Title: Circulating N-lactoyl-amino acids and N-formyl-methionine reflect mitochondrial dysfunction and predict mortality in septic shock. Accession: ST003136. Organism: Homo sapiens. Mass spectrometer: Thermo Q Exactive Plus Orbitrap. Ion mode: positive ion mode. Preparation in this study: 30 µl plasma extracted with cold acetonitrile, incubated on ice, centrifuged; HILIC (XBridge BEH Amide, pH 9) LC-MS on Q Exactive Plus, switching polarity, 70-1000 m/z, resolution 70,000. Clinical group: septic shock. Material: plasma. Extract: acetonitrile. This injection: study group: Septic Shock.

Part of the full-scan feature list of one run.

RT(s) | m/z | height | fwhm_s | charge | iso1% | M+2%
484 | 154.061 | 5.1e4 | 166 | - | - | -
484 | 131.094 | 4.4e4 | 7 | - | - | -
484 | 290.269 | 4.2e4 | 269 | - | - | -
485 | 158.093 | 1.0e6 | 17 | 1 | 7 | -
485 | 213.075 | 3.8e5 | 11 | - | - | -
485 | 72.081 | 8.8e4 | 110 | - | - | -
486 | 102.091 | 8.8e5 | 5 | - | - | -
486 | 246.181 | 7.3e5 | 7 | 1 | 15 | -
486 | 365.188 | 1.9e5 | 8 | - | - | -
486 | 98.060 | 9.6e4 | 36 | - | - | -
486 | 387.170 | 8.0e4 | 5 | - | - | -
486 | 343.206 | 7.5e4 | 8 | - | - | -
486 | 485.145 | 6.5e4 | 21 | - | - | -
486 | 333.034 | 4.7e4 | 12 | - | - | -
486 | 533.276 | 4.5e4 | 8 | - | - | -
488 | 131.090 | 8.8e5 | 5 | - | - | -
488 | 113.107 | 1.4e5 | 5 | - | - | -
488 | 252.134 | 1.3e5 | 8 | - | - | -
488 | 116.073 | 1.2e5 | 12 | - | - | -
488 | 114.103 | 1.1e5 | 18 | - | - | -
488 | 98.071 | 9.2e4 | 324 | - | - | -
488 | 116.075 | 7.9e4 | 19 | - | - | -
488 | 133.101 | 6.4e4 | 26 | - | - | -
488 | 653.245 | 5.7e4 | 12 | - | - | -
488 | 361.122 | 5.5e4 | 16 | - | - | -
488 | 71.068 | 4.8e4 | 19 | - | - | -
489 | 129.102 | 8.7e5 | 6 | 1 | 6 | -
489 | 191.139 | 6.6e5 | 13 | 1 | 11 | -
489 | 117.074 | 5.4e5 | 12 | 1 | 8 | -
489 | 100.076 | 5.2e5 | 7 | - | - | -
489 | 99.092 | 5.2e5 | 6 | - | - | -
489 | 183.110 | 4.2e5 | 11 | - | - | -
489 | 118.123 | 3.1e5 | 7 | 1 | 10 | -
489 | 74.096 | 2.7e5 | 10 | - | - | -
489 | 175.132 | 2.5e5 | 19 | - | - | -
489 | 175.104 | 2.0e5 | 15 | - | - | -
489 | 74.024 | 1.7e5 | 15 | - | - | -
489 | 130.090 | 1.4e5 | 11 | - | - | -
489 | 192.080 | 1.3e5 | 16 | - | - | -
489 | 130.081 | 1.0e5 | 5 | - | - | -
